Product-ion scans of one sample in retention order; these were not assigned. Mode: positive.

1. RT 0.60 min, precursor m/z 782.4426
-----
80.947[25%]
82.944[8%]
138.906[4%]
196.864[24%]
198.861[29%]
200.858[7%]
254.823[62%]
256.820[100%]
258.817[40%]
260.813[3%]
312.781[14%]
314.778[34%]
316.775[20%]
318.770[3%]
370.740[8%]
372.737[30%]
374.733[24%]
376.727[4%]
430.695[13%]
432.692[15%]
434.686[4%]
490.651[5%]
-----

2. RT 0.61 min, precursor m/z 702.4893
-----
80.947[60%]
82.944[21%]
140.903[6%]
196.864[16%]
198.861[29%]
200.858[10%]
232.829[6%]
234.825[14%]
236.822[7%]
252.835[9%]
254.822[17%]
256.820[42%]
258.817[20%]
290.786[33%]
292.784[100%]
294.781[82%]
296.778[17%]
348.744[7%]
350.742[37%]
352.739[34%]
354.734[8%]
410.697[11%]
-----

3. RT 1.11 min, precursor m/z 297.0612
-----
122.071[5%]
146.117[2%]
191.076[5%]
207.112[1%]
217.091[100%]
225.134[6%]
226.118[2%]
235.102[18%]
237.087[2%]
251.102[5%]
251.140[2%]
252.087[1%]
253.120[2%]
261.086[1%]
261.124[2%]
269.110[1%]
277.150[1%]
279.065[1%]
279.097[12%]
279.133[10%]
280.082[2%]
282.120[1%]
-----

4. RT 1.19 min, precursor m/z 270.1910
-----
110.060[34%]
126.091[38%]
170.041[29%]
178.086[33%]
197.092[66%]
206.081[43%]
206.118[29%]
208.098[30%]
210.088[35%]
210.112[41%]
224.093[41%]
224.129[40%]
226.131[30%]
234.078[36%]
234.114[30%]
241.082[69%]
252.050[66%]
252.083[100%]
252.125[64%]
252.137[25%]
252.160[63%]
263.865[29%]
-----

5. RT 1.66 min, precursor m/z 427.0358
-----
212.055[3%]
213.086[3%]
216.085[2%]
237.086[2%]
239.101[2%]
240.109[2%]
241.117[3%]
244.080[4%]
245.076[2%]
253.118[3%]
257.075[3%]
269.112[77%]
271.128[28%]
283.128[3%]
285.107[6%]
299.122[12%]
300.130[6%]
363.118[2%]
391.111[2%]
409.120[3%]
412.012[2%]
427.034[100%]
-----

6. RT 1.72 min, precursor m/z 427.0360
-----
203.078[2%]
212.054[3%]
213.088[2%]
237.086[1%]
239.102[2%]
240.110[2%]
241.117[3%]
243.097[1%]
244.081[5%]
251.102[2%]
253.117[3%]
257.076[2%]
267.096[1%]
269.112[72%]
271.128[30%]
283.128[3%]
285.107[6%]
299.123[11%]
300.130[6%]
409.121[2%]
412.014[2%]
427.035[100%]
-----

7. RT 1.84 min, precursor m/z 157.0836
-----
97.065[1%]
111.080[1%]
125.023[1%]
129.069[2%]
139.039[1%]
139.075[1%]
142.077[2%]
157.083[100%]
-----

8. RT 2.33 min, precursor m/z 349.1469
-----
215.088[2%]
275.109[2%]
331.128[1%]
349.145[100%]
-----

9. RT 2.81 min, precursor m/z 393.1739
-----
244.213[2%]
335.168[1%]
347.166[2%]
375.157[1%]
376.139[2%]
393.169[100%]
-----

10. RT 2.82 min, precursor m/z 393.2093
-----
347.166[1%]
393.207[100%]
-----

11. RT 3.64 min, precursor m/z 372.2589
-----
372.095[6%]
372.145[21%]
372.179[50%]
372.215[100%]
372.253[5%]
-----

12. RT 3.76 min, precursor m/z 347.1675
-----
330.136[1%]
347.166[100%]
-----

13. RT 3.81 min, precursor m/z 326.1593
-----
74.023[13%]
95.085[18%]
126.054[8%]
152.069[7%]
155.106[14%]
161.096[11%]
165.091[10%]
175.111[29%]
193.121[22%]
198.075[11%]
202.122[14%]
203.106[42%]
220.132[13%]
221.115[8%]
230.117[20%]
234.148[10%]
248.127[44%]
266.138[34%]
276.122[12%]
280.153[100%]
294.133[40%]
308.144[30%]
-----

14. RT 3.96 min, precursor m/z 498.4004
-----
61.950[6%]
70.944[6%]
145.061[7%]
167.068[6%]
197.127[7%]
208.096[7%]
265.952[10%]
291.132[10%]
322.246[14%]
340.254[11%]
411.188[17%]
433.242[9%]
435.332[43%]
436.185[8%]
453.339[100%]
454.192[26%]
480.168[26%]
-----

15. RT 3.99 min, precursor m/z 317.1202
-----
228.159[1%]
317.120[100%]
-----

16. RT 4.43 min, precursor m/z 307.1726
-----
85.083[1%]
105.033[1%]
153.109[1%]
185.136[100%]
186.139[7%]
262.143[2%]
275.144[2%]
290.139[1%]
307.172[90%]
-----

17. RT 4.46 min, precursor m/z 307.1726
-----
85.083[1%]
105.033[1%]
153.109[1%]
185.136[100%]
186.139[6%]
248.090[1%]
262.143[1%]
275.146[2%]
290.138[2%]
307.172[91%]
-----

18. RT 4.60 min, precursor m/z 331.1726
-----
114.091[2%]
146.117[1%]
273.167[1%]
299.101[1%]
313.146[1%]
314.102[1%]
314.139[1%]
331.169[100%]
-----

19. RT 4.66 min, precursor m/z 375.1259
-----
303.177[2%]
375.127[100%]
-----

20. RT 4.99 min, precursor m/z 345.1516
-----
273.167[2%]
345.151[100%]
-----

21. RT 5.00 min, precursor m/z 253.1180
-----
161.070[4%]
175.075[1%]
175.111[1%]
179.070[1%]
179.106[1%]
182.015[1%]
189.064[2%]
189.127[1%]
193.082[1%]
193.098[2%]
193.121[1%]
194.104[1%]
207.101[1%]
207.117[1%]
207.137[1%]
211.111[1%]
217.122[1%]
221.092[16%]
225.091[1%]
225.127[2%]
235.133[2%]
253.119[100%]
-----

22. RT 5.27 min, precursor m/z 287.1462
-----
229.140[1%]
287.146[100%]
-----

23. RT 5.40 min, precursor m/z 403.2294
-----
331.171[51%]
345.187[6%]
403.235[100%]
-----

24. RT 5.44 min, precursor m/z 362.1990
-----
298.201[100%]
-----

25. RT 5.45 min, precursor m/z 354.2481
-----
60.901[57%]
81.075[61%]
155.190[63%]
184.122[68%]
285.200[60%]
303.312[69%]
331.660[61%]
336.131[100%]
-----

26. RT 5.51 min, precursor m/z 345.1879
-----
281.154[1%]
299.164[1%]
327.160[1%]
328.156[1%]
345.187[100%]
-----

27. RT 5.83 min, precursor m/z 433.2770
-----
148.111[2%]
433.280[100%]
-----

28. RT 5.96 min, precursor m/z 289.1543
-----
95.085[4%]
97.064[19%]
108.044[11%]
122.060[35%]
124.075[4%]
138.091[74%]
139.094[4%]
140.106[28%]
150.054[100%]
151.057[5%]
152.070[17%]
160.075[6%]
164.070[48%]
202.086[5%]
202.122[5%]
230.117[17%]
244.097[5%]
244.132[13%]
261.160[6%]
272.127[37%]
273.131[4%]
289.151[59%]
-----

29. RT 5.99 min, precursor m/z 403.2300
-----
331.207[10%]
332.211[2%]
345.187[3%]
386.163[1%]
403.232[100%]
-----

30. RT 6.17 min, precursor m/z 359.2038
-----
287.182[1%]
359.203[100%]
-----

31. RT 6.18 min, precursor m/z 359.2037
-----
287.182[1%]
359.203[100%]
-----

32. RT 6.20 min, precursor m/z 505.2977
-----
99.098[1%]
106.872[1%]
121.029[1%]
132.128[1%]
135.032[1%]
167.067[1%]
177.837[1%]
188.013[1%]
214.926[1%]
285.771[1%]
289.809[1%]
433.239[30%]
447.253[2%]
475.147[1%]
505.292[100%]
-----

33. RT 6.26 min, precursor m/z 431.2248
-----
252.158[26%]
290.132[26%]
308.151[32%]
373.219[21%]
392.278[100%]
393.281[42%]
394.285[18%]
413.213[30%]
-----

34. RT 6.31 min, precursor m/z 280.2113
-----
67.983[18%]
103.078[20%]
109.951[19%]
113.955[21%]
167.028[18%]
171.035[22%]
183.936[20%]
220.098[32%]
220.133[32%]
236.025[41%]
248.130[56%]
249.836[24%]
252.109[18%]
255.021[20%]
256.027[21%]
257.040[24%]
260.026[100%]
262.088[22%]
262.181[58%]
264.021[73%]
275.999[24%]
278.036[48%]
-----

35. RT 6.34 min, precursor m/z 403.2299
-----
247.114[1%]
331.209[1%]
386.196[1%]
403.231[100%]
-----

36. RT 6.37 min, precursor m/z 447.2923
-----
388.204[1%]
447.294[100%]
-----

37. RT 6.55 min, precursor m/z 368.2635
-----
345.164[11%]
368.258[100%]
-----

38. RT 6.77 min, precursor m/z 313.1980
-----
271.151[3%]
313.197[100%]
-----

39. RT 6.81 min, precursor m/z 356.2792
-----
58.065[11%]
84.080[2%]
123.116[13%]
140.143[10%]
217.141[3%]
356.280[100%]
-----

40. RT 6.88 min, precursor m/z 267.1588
-----
97.064[11%]
117.054[2%]
129.090[8%]
139.075[3%]
151.075[3%]
151.111[3%]
157.085[3%]
175.111[2%]
189.127[5%]
193.122[21%]
199.111[2%]
207.101[5%]
207.137[71%]
217.122[25%]
225.092[3%]
225.127[2%]
235.132[100%]
239.107[3%]
239.143[3%]
249.091[7%]
249.146[5%]
267.156[57%]
-----

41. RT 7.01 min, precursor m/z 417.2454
-----
345.224[1%]
417.247[100%]
-----

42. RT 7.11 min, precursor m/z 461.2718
-----
389.249[1%]
399.234[1%]
461.274[100%]
-----

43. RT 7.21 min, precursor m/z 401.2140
-----
400.356[2%]
401.213[100%]
401.279[5%]
-----

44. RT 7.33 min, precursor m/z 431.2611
-----
431.260[100%]
-----

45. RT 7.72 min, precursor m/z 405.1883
-----
81.070[46%]
89.059[66%]
95.086[59%]
107.086[66%]
109.101[46%]
133.102[60%]
135.080[53%]
135.117[74%]
147.117[53%]
149.096[59%]
163.111[49%]
173.132[54%]
175.112[47%]
191.106[64%]
295.170[44%]
313.179[61%]
345.169[48%]
361.198[54%]
373.160[61%]
373.203[49%]
387.216[100%]
387.253[51%]
-----

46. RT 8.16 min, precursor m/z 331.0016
-----
98.984[100%]
100.988[3%]
105.069[2%]
116.994[7%]
140.010[2%]
159.041[2%]
159.116[1%]
173.132[1%]
174.992[8%]
176.988[16%]
215.179[1%]
239.179[2%]
252.996[1%]
257.189[1%]
267.174[1%]
285.184[2%]
-----

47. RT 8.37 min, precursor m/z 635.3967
-----
61.959[1%]
70.003[1%]
76.874[1%]
96.080[1%]
104.107[1%]
121.065[1%]
121.101[1%]
130.984[1%]
133.100[1%]
135.042[1%]
149.095[1%]
198.111[1%]
241.122[1%]
271.339[1%]
368.167[1%]
390.772[1%]
507.310[1%]
508.321[1%]
536.628[1%]
563.375[27%]
564.380[4%]
635.399[100%]
-----

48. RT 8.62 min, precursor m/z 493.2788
-----
81.069[7%]
91.038[5%]
91.054[7%]
93.069[7%]
95.085[9%]
105.069[6%]
107.085[7%]
109.101[6%]
119.085[10%]
121.101[10%]
131.085[8%]
133.101[7%]
135.116[6%]
145.101[6%]
147.116[7%]
155.070[6%]
159.116[8%]
161.131[5%]
171.116[6%]
173.130[6%]
331.226[6%]
493.281[100%]
-----

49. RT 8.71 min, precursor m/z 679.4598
-----
679.458[100%]
-----

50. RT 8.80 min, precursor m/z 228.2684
-----
213.127[1%]
228.268[100%]
-----

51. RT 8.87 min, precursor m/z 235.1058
-----
111.053[21%]
151.039[54%]
152.042[3%]
235.106[100%]
-----

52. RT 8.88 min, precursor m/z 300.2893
-----
104.070[4%]
300.289[100%]
-----

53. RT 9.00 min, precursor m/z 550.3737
-----
550.372[100%]
-----

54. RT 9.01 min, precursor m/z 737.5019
-----
737.499[100%]
737.661[3%]
-----

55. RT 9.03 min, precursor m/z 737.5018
-----
737.500[100%]
-----

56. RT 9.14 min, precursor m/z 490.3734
-----
86.096[1%]
104.106[45%]
105.110[1%]
132.101[15%]
178.107[5%]
252.144[1%]
313.273[1%]
479.995[1%]
490.376[100%]
-----

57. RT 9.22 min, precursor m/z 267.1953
-----
111.043[1%]
267.194[100%]
-----

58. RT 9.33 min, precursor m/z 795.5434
-----
104.107[1%]
795.541[100%]
-----

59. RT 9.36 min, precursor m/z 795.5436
-----
329.138[1%]
795.541[100%]
-----

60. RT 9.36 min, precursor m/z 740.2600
-----
58.065[3%]
59.073[3%]
104.106[2%]
132.101[5%]
190.107[5%]
192.122[2%]
248.149[2%]
264.142[2%]
320.168[4%]
360.201[3%]
387.225[2%]
400.230[6%]
401.234[2%]
426.248[2%]
427.251[2%]
440.260[2%]
574.371[100%]
575.374[39%]
576.382[48%]
577.388[14%]
578.393[7%]
612.347[5%]
-----

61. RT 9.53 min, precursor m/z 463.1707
-----
81.069[71%]
95.085[94%]
105.069[52%]
107.085[67%]
109.101[84%]
121.101[52%]
123.116[61%]
125.095[53%]
133.101[69%]
149.096[62%]
149.131[57%]
151.074[54%]
151.111[52%]
159.116[58%]
161.096[58%]
161.131[54%]
185.132[54%]
187.147[52%]
435.146[100%]
440.153[76%]
445.236[77%]
458.158[63%]
-----

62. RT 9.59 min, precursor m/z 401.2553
-----
57.070[52%]
81.069[44%]
83.085[53%]
95.085[93%]
107.085[44%]
109.100[60%]
119.085[60%]
121.100[48%]
123.116[53%]
135.116[60%]
143.009[49%]
159.116[55%]
161.131[46%]
199.072[96%]
200.075[81%]
201.076[91%]
213.126[45%]
351.229[50%]
369.191[75%]
369.242[66%]
383.253[100%]
383.295[89%]
-----

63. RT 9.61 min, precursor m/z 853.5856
-----
83.875[1%]
105.069[1%]
106.918[1%]
118.083[1%]
149.904[1%]
160.968[1%]
184.072[2%]
195.162[1%]
318.680[1%]
353.765[1%]
357.413[1%]
433.242[1%]
455.303[1%]
517.366[1%]
642.458[1%]
682.910[1%]
853.581[100%]
-----

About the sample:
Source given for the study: environmental samples
Instrument: LTQ Orbitrap Elite
Sample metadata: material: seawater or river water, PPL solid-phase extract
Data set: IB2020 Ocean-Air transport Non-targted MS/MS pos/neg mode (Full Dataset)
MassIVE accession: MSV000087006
